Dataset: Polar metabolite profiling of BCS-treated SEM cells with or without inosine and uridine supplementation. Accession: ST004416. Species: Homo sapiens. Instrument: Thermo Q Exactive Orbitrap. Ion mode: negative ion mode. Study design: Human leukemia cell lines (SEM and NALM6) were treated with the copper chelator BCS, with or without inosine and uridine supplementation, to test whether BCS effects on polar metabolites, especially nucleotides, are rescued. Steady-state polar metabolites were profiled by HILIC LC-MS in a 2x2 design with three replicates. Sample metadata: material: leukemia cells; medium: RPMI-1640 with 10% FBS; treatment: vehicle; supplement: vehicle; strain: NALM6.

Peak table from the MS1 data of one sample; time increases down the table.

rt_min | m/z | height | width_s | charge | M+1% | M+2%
11.37 | 82.961 | 8.6e4 | 24 | - | - | -
11.37 | 567.065 | 7.8e4 | 28 | - | - | -
11.37 | 229.987 | 7.8e4 | 42 | - | - | -
11.37 | 135.021 | 6.7e4 | 13 | - | - | -
11.37 | 539.878 | 6.3e4 | 7 | - | - | -
11.37 | 181.993 | 6.0e4 | 16 | - | - | -
11.37 | 219.042 | 4.6e4 | 11 | - | - | -
11.39 | 365.036 | 1.1e6 | 16 | 1 | 15 | -
11.39 | 87.009 | 1.1e6 | 17 | - | - | -
11.39 | 402.995 | 8.6e5 | 18 | 1 | 12 | -
11.39 | 123.010 | 5.0e5 | 24 | - | - | -
11.39 | 372.971 | 4.6e5 | 24 | - | - | -
11.39 | 442.017 | 3.3e5 | 18 | - | - | -
11.39 | 231.000 | 1.9e5 | 13 | - | - | -
11.39 | 233.031 | 1.5e5 | 35 | - | - | -
11.39 | 270.992 | 1.0e5 | 38 | - | - | -
11.39 | 237.125 | 9.2e4 | 20 | - | - | -
11.39 | 350.042 | 9.2e4 | 20 | - | - | -
11.39 | 90.971 | 8.0e4 | 18 | - | - | -
11.39 | 416.028 | 7.7e4 | 16 | - | - | -
11.39 | 367.069 | 6.0e4 | 9 | - | - | -
11.39 | 193.036 | 4.8e4 | 7 | - | - | -
11.41 | 216.015 | 1.4e6 | 24 | 1 | 24 | -
11.41 | 294.993 | 1.4e6 | 20 | 1 | 5 | -
11.41 | 124.018 | 8.8e5 | 17 | 1 | 7 | -
11.41 | 212.990 | 8.6e5 | 16 | 1 | 13 | -
11.41 | 375.038 | 5.3e5 | 20 | 1 | 14 | -
11.41 | 78.959 | 2.8e5 | 28 | - | - | -
11.41 | 493.947 | 1.8e5 | 11 | 2 | 72 | -
11.41 | 526.911 | 1.6e5 | 15 | - | - | -
11.41 | 371.975 | 9.6e4 | 27 | - | - | -
11.41 | 169.000 | 9.3e4 | 13 | - | - | -
11.41 | 405.047 | 6.2e4 | 15 | - | - | -
11.41 | 74.994 | 6.1e4 | 13 | - | - | -
11.41 | 405.067 | 5.3e4 | 12 | - | - | -
11.43 | 290.968 | 4.8e5 | 13 | - | - | -
11.43 | 125.026 | 4.7e5 | 26 | - | - | -
11.43 | 293.997 | 3.3e5 | 20 | - | - | -
11.43 | 305.063 | 1.4e5 | 15 | - | - | -
11.43 | 433.062 | 1.1e5 | 38 | - | - | -
11.43 | 465.069 | 9.5e4 | 18 | - | - | -
11.43 | 202.951 | 9.1e4 | 7 | - | - | -
11.43 | 336.328 | 7.3e4 | 27 | - | - | -
11.43 | 146.019 | 6.7e4 | 12 | - | - | -
11.43 | 582.980 | 6.2e4 | 14 | - | - | -
11.45 | 99.009 | 8.8e5 | 12 | - | - | -
11.45 | 244.046 | 2.7e5 | 13 | - | - | -
11.45 | 505.064 | 1.9e5 | 32 | - | - | -
11.45 | 98.967 | 1.5e5 | 6 | - | - | -
11.45 | 158.926 | 1.2e5 | 15 | - | - | -
11.45 | 331.031 | 1.2e5 | 28 | - | - | -
11.45 | 564.953 | 1.0e5 | 18 | - | - | -
11.45 | 454.092 | 6.9e4 | 24 | - | - | -
11.45 | 157.088 | 6.8e4 | 21 | - | - | -
11.47 | 333.047 | 8.8e5 | 29 | - | - | -
11.47 | 85.029 | 8.8e5 | 13 | - | - | -
11.47 | 374.041 | 1.4e5 | 29 | - | - | -
11.47 | 277.020 | 9.5e4 | 22 | - | - | -
11.47 | 213.002 | 7.9e4 | 7 | - | - | -
11.47 | 259.022 | 7.6e4 | 12 | - | - | -
11.49 | 191.028 | 2.9e5 | 21 | - | - | -
11.49 | 71.014 | 2.6e5 | 28 | - | - | -
11.49 | 191.092 | 1.4e5 | 11 | - | - | -
11.49 | 351.057 | 1.1e5 | 25 | - | - | -
11.49 | 261.025 | 8.9e4 | 25 | - | - | -
11.49 | 602.911 | 8.7e4 | 18 | - | - | -
11.49 | 178.016 | 7.7e4 | 35 | - | - | -
11.51 | 96.970 | 8.5e5 | 9 | - | - | -
11.51 | 396.970 | 1.9e5 | 25 | - | - | -
11.51 | 537.054 | 1.6e5 | 18 | - | - | -
11.51 | 449.074 | 1.4e5 | 24 | - | - | -
11.51 | 190.949 | 9.6e4 | 9 | - | - | -
11.51 | 211.002 | 8.8e4 | 24 | - | - | -
11.53 | 272.992 | 1.5e5 | 7 | - | - | -
11.53 | 415.956 | 1.5e5 | 18 | - | - | -
11.53 | 360.971 | 1.0e5 | 17 | - | - | -
11.53 | 437.925 | 7.2e4 | 6 | - | - | -
11.55 | 284.268 | 6.9e4 | 12 | - | - | -
11.55 | 121.042 | 6.5e4 | 14 | - | - | -
11.55 | 140.000 | 6.5e4 | 27 | - | - | -
11.55 | 113.001 | 6.4e4 | 15 | - | - | -
11.55 | 124.042 | 5.8e4 | 17 | - | - | -
11.55 | 171.001 | 4.9e4 | 14 | - | - | -
11.57 | 604.070 | 4.7e5 | 12 | 1 | 15 | -
11.57 | 205.036 | 1.0e5 | 15 | - | - | -
11.57 | 388.966 | 7.9e4 | 7 | - | - | -
11.57 | 219.176 | 6.0e4 | 12 | - | - | -
11.57 | 189.041 | 5.9e4 | 9 | - | - | -
11.59 | 124.000 | 1.0e6 | 22 | - | - | -
11.59 | 453.088 | 3.7e5 | 78 | - | - | -
11.59 | 337.058 | 3.2e5 | 19 | - | - | -
11.59 | 321.046 | 2.9e5 | 19 | - | - | -
11.61 | 201.041 | 3.9e5 | 18 | - | - | -
11.61 | 277.056 | 3.4e5 | 19 | - | - | -
11.61 | 319.048 | 2.0e5 | 20 | - | - | -
11.61 | 168.992 | 1.8e5 | 31 | - | - | -
11.61 | 189.005 | 1.3e5 | 13 | - | - | -
11.61 | 131.000 | 1.2e5 | 33 | - | - | -
11.61 | 175.034 | 1.1e5 | 7 | - | - | -
11.61 | 87.020 | 7.7e4 | 20 | - | - | -
11.61 | 150.021 | 6.1e4 | 20 | - | - | -
11.61 | 210.041 | 5.0e4 | 7 | - | - | -
11.63 | 106.997 | 8.1e5 | 14 | - | - | -
11.63 | 291.053 | 9.6e4 | 17 | - | - | -
11.63 | 301.531 | 7.2e4 | 9 | - | - | -
11.63 | 164.029 | 7.0e4 | 14 | - | - | -
11.63 | 365.975 | 6.5e4 | 9 | - | - | -
11.63 | 145.052 | 5.7e4 | 26 | - | - | -
11.65 | 421.062 | 7.5e5 | 17 | - | - | -
11.65 | 112.990 | 4.8e5 | 14 | - | - | -
11.65 | 297.883 | 1.7e5 | 22 | - | - | -
11.65 | 307.031 | 1.5e5 | 20 | - | - | -
11.65 | 411.060 | 8.0e4 | 18 | - | - | -
11.67 | 344.977 | 1.4e6 | 14 | 1 | 13 | -
11.67 | 99.009 | 9.4e5 | 16 | - | - | -
11.67 | 335.062 | 1.7e5 | 50 | - | - | -
11.67 | 447.022 | 1.7e5 | 12 | - | - | -
11.67 | 157.015 | 1.5e5 | 59 | - | - | -
11.67 | 175.018 | 1.2e5 | 6 | - | - | -
11.67 | 182.994 | 1.1e5 | 20 | - | - | -
11.67 | 456.993 | 9.8e4 | 9 | - | - | -
11.67 | 286.919 | 9.1e4 | 20 | - | - | -
11.67 | 363.014 | 7.9e4 | 13 | - | - | -
11.67 | 359.062 | 7.8e4 | 9 | - | - | -
11.67 | 395.083 | 6.5e4 | 15 | - | - | -
11.69 | 263.041 | 2.7e5 | 33 | - | - | -
11.69 | 350.975 | 1.7e5 | 8 | - | - | -
11.69 | 257.031 | 1.5e5 | 12 | - | - | -
11.69 | 312.172 | 7.9e4 | 7 | - | - | -
11.69 | 157.088 | 7.3e4 | 6 | - | - | -
11.71 | 337.041 | 1.4e6 | 15 | - | - | -
11.71 | 247.010 | 1.2e6 | 18 | 1 | 11 | -
11.71 | 117.021 | 7.6e5 | 42 | - | - | -
11.71 | 305.052 | 2.0e5 | 21 | - | - | -
11.71 | 449.057 | 1.6e5 | 14 | - | - | -
11.71 | 99.020 | 1.1e5 | 28 | - | - | -
11.71 | 347.043 | 9.7e4 | 32 | - | - | -
11.71 | 129.040 | 9.6e4 | 46 | - | - | -
11.71 | 321.001 | 9.3e4 | 21 | - | - | -
11.71 | 171.989 | 7.1e4 | 15 | - | - | -
11.71 | 180.031 | 6.1e4 | 12 | - | - | -
11.71 | 493.934 | 5.8e4 | 11 | - | - | -
11.73 | 359.026 | 3.6e5 | 18 | - | - | -
11.73 | 402.011 | 2.5e5 | 9 | - | - | -
11.73 | 484.025 | 2.1e5 | 9 | - | - | -
11.73 | 318.047 | 1.5e5 | 9 | - | - | -
11.73 | 504.946 | 1.4e5 | 14 | - | - | -
11.73 | 171.031 | 1.0e5 | 13 | - | - | -
11.75 | 189.022 | 2.3e5 | 28 | - | - | -
11.75 | 385.062 | 1.6e5 | 7 | - | - | -
11.75 | 275.013 | 1.4e5 | 8 | - | - | -
11.75 | 82.030 | 9.1e4 | 54 | - | - | -
11.77 | 251.470 | 1.1e6 | 19 | 2 | 29 | -
11.77 | 485.021 | 4.4e5 | 13 | - | - | -
11.77 | 559.097 | 3.6e5 | 19 | - | - | -
11.77 | 198.012 | 1.7e5 | 8 | - | - | -
11.77 | 297.083 | 1.4e5 | 18 | - | - | -
11.77 | 219.052 | 1.1e5 | 20 | - | - | -
11.79 | 503.945 | 5.4e5 | 20 | - | - | -
11.79 | 235.027 | 1.6e5 | 7 | - | - | -
11.79 | 156.014 | 1.1e5 | 8 | - | - | -
11.80 | 153.991 | 5.2e5 | 15 | - | - | -
11.80 | 365.043 | 3.0e5 | 20 | - | - | -
11.80 | 153.985 | 1.2e5 | 6 | - | - | -
11.80 | 568.982 | 1.2e5 | 8 | - | - | -
11.82 | 87.009 | 9.0e5 | 24 | - | - | -
11.82 | 153.947 | 3.0e5 | 20 | - | - | -
11.82 | 345.027 | 2.7e5 | 13 | - | - | -
11.82 | 96.004 | 2.2e5 | 20 | - | - | -
11.82 | 124.988 | 1.6e5 | 19 | - | - | -
11.82 | 379.006 | 1.5e5 | 9 | - | - | -
11.84 | 458.902 | 1.2e6 | 37 | - | - | -
11.84 | 198.060 | 1.2e6 | 20 | - | - | -
11.84 | 197.972 | 6.7e5 | 19 | - | - | -
11.84 | 197.916 | 6.5e5 | 9 | - | - | -
11.84 | 174.013 | 6.2e5 | 14 | - | - | -
11.84 | 197.970 | 5.7e5 | 14 | - | - | -
11.84 | 154.007 | 4.2e5 | 19 | - | - | -
11.84 | 304.079 | 3.8e5 | 15 | - | - | -
11.84 | 154.986 | 3.8e5 | 13 | - | - | -
11.84 | 291.036 | 3.0e5 | 41 | - | - | -
11.84 | 197.956 | 2.8e5 | 15 | - | - | -
11.84 | 394.951 | 1.7e5 | 12 | - | - | -
11.84 | 173.014 | 1.7e5 | 11 | - | - | -
11.84 | 389.017 | 1.5e5 | 12 | - | - | -
11.86 | 339.057 | 1.2e6 | 17 | - | - | -
11.86 | 426.938 | 2.0e5 | 15 | - | - | -
11.86 | 205.161 | 1.8e5 | 13 | - | - | -
11.88 | 83.014 | 5.3e5 | 16 | - | - | -
11.88 | 98.490 | 4.3e5 | 15 | - | - | -
11.88 | 125.008 | 3.7e5 | 19 | - | - | -
11.88 | 373.022 | 3.1e5 | 15 | - | - | -
11.88 | 73.029 | 1.9e5 | 18 | - | - | -
11.88 | 111.996 | 1.4e5 | 20 | - | - | -
11.90 | 168.985 | 1.2e6 | 32 | - | - | -
11.90 | 85.029 | 1.2e6 | 22 | - | - | -
11.90 | 107.992 | 5.4e5 | 19 | - | - | -
11.90 | 357.027 | 2.9e5 | 15 | - | - | -
11.90 | 154.982 | 1.8e5 | 29 | - | - | -
11.90 | 82.996 | 1.7e5 | 18 | - | - | -
